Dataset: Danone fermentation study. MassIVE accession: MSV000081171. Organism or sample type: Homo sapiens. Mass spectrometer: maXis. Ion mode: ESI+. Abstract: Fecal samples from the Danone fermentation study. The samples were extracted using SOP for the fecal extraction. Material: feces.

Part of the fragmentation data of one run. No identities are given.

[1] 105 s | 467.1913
<peaks>
205.0494; 10
266.0145; 11
306.9622; 10
312.1596; 10
326.1398; 11
337.1022; 19
338.1014; 20
339.1053; 12
340.0790; 14
346.1566; 11
449.2786; 11
453.1076; 15
464.8526; 10
467.1866; 100
</peaks>

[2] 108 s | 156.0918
<peaks>
93.0623; 2
94.0640; 2
95.0510; 2
108.0458; 2
109.0530; 2
110.0988; 3
117.0586; 2
122.0564; 2
128.0476; 1
143.0688; 1
146.0566; 11
146.0856; 2
147.0561; 2
156.0910; 100
</peaks>

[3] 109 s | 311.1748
<peaks>
130.0552; 11
141.0967; 9
146.0608; 12
172.0580; 9
194.1149; 10
194.9700; 10
223.0957; 9
232.1106; 13
245.1774; 9
250.1174; 11
293.1590; 19
309.1494; 29
309.1796; 19
311.1776; 100
</peaks>

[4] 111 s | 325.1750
<peaks>
86.0953; 4
139.0460; 4
147.1089; 4
169.0431; 4
206.1162; 4
207.1138; 32
215.1422; 4
220.1165; 5
225.1207; 8
258.0644; 4
307.0986; 4
317.1413; 5
323.1507; 6
325.1751; 100
</peaks>

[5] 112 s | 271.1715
<peaks>
151.0561; 58
155.0407; 52
168.0829; 56
175.0628; 55
187.1112; 52
195.0161; 56
202.0644; 56
207.0541; 53
213.0544; 100
234.0807; 61
235.0638; 53
238.0340; 90
241.0541; 58
243.0059; 56
</peaks>

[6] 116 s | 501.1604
<peaks>
135.0456; 6
214.1045; 10
220.2617; 8
228.0807; 7
261.1098; 10
277.1226; 6
319.1009; 7
383.1004; 6
402.1703; 6
417.0576; 6
471.1027; 6
499.1679; 7
499.2772; 6
501.1579; 100
</peaks>

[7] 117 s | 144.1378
<peaks>
105.0321; 9
116.9727; 6
125.0772; 6
126.1263; 17
129.9975; 6
130.0439; 9
130.9197; 10
131.9771; 6
144.1378; 100
</peaks>

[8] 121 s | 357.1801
<peaks>
81.0207; 7
105.0332; 13
152.1062; 16
163.0757; 48
172.0975; 8
184.8116; 8
244.1139; 7
295.0663; 8
305.1685; 8
330.1239; 11
340.1125; 10
354.9422; 7
355.1929; 8
357.1790; 100
</peaks>

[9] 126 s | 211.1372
<peaks>
99.0211; 6
99.0422; 11
105.0337; 48
133.0655; 6
148.9267; 8
149.0587; 100
165.0205; 6
168.0329; 5
168.1000; 5
178.0485; 6
193.1361; 22
194.0887; 7
194.1429; 10
209.0839; 6
</peaks>

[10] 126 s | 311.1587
<peaks>
138.0500; 6
149.0582; 8
164.0774; 6
173.0578; 11
181.1323; 6
193.0977; 16
207.1223; 6
211.1059; 11
244.1226; 8
292.1603; 7
293.0966; 9
309.1307; 13
309.1858; 8
311.1593; 100
</peaks>

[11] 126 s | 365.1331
<peaks>
123.0529; 2
134.0583; 3
167.0686; 4
168.0612; 3
185.0843; 2
219.1628; 2
245.0022; 3
246.1417; 3
313.1373; 2
345.1504; 3
346.1670; 3
347.1653; 3
363.1597; 11
365.1349; 100
</peaks>

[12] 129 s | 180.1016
<peaks>
80.0508; 12
101.0559; 6
120.9824; 6
122.0632; 7
123.0762; 4
133.0644; 4
134.9415; 4
150.0939; 12
151.0254; 5
151.0922; 7
152.9991; 5
154.9433; 5
171.0267; 4
180.1033; 100
</peaks>

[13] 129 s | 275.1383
<peaks>
101.0622; 7
132.0799; 24
152.9509; 7
153.0909; 8
155.1168; 12
169.0907; 9
176.0708; 17
182.0731; 9
182.1187; 16
202.1418; 9
214.0869; 8
271.1301; 8
273.1826; 9
275.1389; 100
</peaks>

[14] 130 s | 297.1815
<peaks>
141.0674; 6
180.0753; 6
180.1013; 100
181.1028; 12
237.1087; 4
295.1224; 6
297.1817; 17
</peaks>

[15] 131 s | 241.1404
<peaks>
84.0431; 7
86.0962; 7
94.9373; 7
100.0780; 7
125.0988; 10
137.0114; 7
149.1067; 10
154.9413; 7
182.0807; 7
196.0677; 7
197.1321; 7
225.0531; 7
233.1470; 10
241.1418; 100
</peaks>

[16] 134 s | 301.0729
<peaks>
123.0486; 8
135.1034; 5
143.0725; 5
163.0198; 6
177.0502; 6
184.0747; 6
191.0356; 7
197.9829; 5
205.0814; 6
277.0295; 6
281.2449; 6
299.1582; 11
299.2010; 7
301.0726; 100
</peaks>

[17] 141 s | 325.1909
<peaks>
124.0771; 19
146.0926; 8
148.0821; 8
166.0845; 10
168.1080; 8
198.0898; 12
199.0836; 9
200.0832; 9
229.1271; 10
252.1144; 9
307.1627; 17
323.0895; 13
323.1547; 8
325.1928; 100
</peaks>

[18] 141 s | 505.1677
<peaks>
116.0740; 16
160.0743; 10
164.0428; 10
266.0797; 11
323.1025; 10
365.1337; 20
371.1522; 10
381.8186; 11
396.0486; 12
398.0613; 10
490.1419; 12
503.1573; 12
503.2071; 13
505.1694; 100
</peaks>

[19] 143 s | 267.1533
<peaks>
133.1016; 58
139.0305; 53
161.0526; 52
166.1376; 52
177.1243; 56
187.0276; 73
189.0829; 59
215.0303; 55
227.0373; 61
243.1229; 100
248.1132; 81
249.0679; 75
250.0876; 61
260.1204; 53
</peaks>

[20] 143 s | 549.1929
<peaks>
233.0789; 9
329.1109; 5
337.1049; 100
338.1110; 14
547.2103; 4
549.1892; 16
</peaks>

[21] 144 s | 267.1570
<peaks>
89.1126; 10
117.0723; 9
125.0653; 11
153.0682; 9
172.0742; 9
179.0482; 9
219.0622; 12
222.1396; 9
245.0750; 10
247.0853; 11
248.1008; 10
248.1297; 12
249.1416; 17
267.1599; 100
</peaks>

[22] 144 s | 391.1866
<peaks>
105.0362; 10
137.0569; 6
159.0977; 7
177.0612; 9
179.0076; 7
185.0745; 7
206.0908; 6
207.1049; 8
239.0523; 6
273.1265; 19
274.1254; 6
302.1040; 7
389.1980; 8
391.1873; 100
</peaks>

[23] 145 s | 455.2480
<peaks>
87.0423; 12
89.0603; 27
99.0441; 10
133.0876; 11
155.0683; 16
177.1177; 13
195.1218; 9
199.0969; 10
261.1355; 11
265.1257; 12
275.1158; 8
405.1678; 9
453.2402; 13
455.2451; 100
</peaks>

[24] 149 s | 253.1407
<peaks>
116.0293; 11
149.0718; 9
164.0686; 12
169.0481; 10
180.0609; 9
210.0905; 10
225.1275; 9
231.0506; 9
233.0923; 9
236.0419; 9
239.1044; 12
249.0652; 17
251.1128; 14
253.1409; 100
</peaks>

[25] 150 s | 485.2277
<peaks>
180.1022; 24
230.0813; 12
253.1030; 10
271.1817; 10
288.1337; 10
295.1516; 16
316.1747; 16
329.1833; 10
423.2279; 100
424.2340; 36
467.2140; 32
482.2614; 13
483.1828; 18
485.2245; 16
</peaks>

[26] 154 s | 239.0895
<peaks>
81.0322; 6
105.0337; 7
115.0530; 5
120.1525; 6
145.1009; 7
159.0202; 6
163.0780; 21
166.0585; 5
197.0547; 7
210.0397; 5
210.1426; 6
211.0754; 5
223.1788; 8
239.0868; 100
</peaks>

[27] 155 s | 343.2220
<peaks>
105.0331; 27
117.0717; 6
163.0749; 100
164.0781; 11
181.0496; 45
237.1601; 14
239.1766; 13
255.1651; 16
256.1682; 7
285.0789; 7
325.2136; 10
326.2129; 8
341.1847; 9
343.2231; 80
</peaks>

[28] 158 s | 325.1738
<peaks>
126.0926; 7
136.0759; 19
164.0705; 66
165.0728; 4
182.0819; 100
183.0864; 13
325.1713; 6
</peaks>

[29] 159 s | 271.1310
<peaks>
102.0539; 8
111.0010; 9
137.0938; 10
139.1278; 9
161.0949; 13
183.0771; 16
206.0993; 13
209.1600; 9
223.1685; 10
226.1110; 9
235.1634; 14
249.1174; 24
253.1354; 9
271.1279; 100
</peaks>

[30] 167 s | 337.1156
<peaks>
89.0627; 8
133.0868; 7
182.0720; 8
209.1311; 4
214.1108; 5
230.0321; 6
238.1045; 4
270.1197; 5
277.0993; 5
305.1008; 12
306.1611; 5
313.1447; 10
335.0777; 5
335.1564; 100
</peaks>
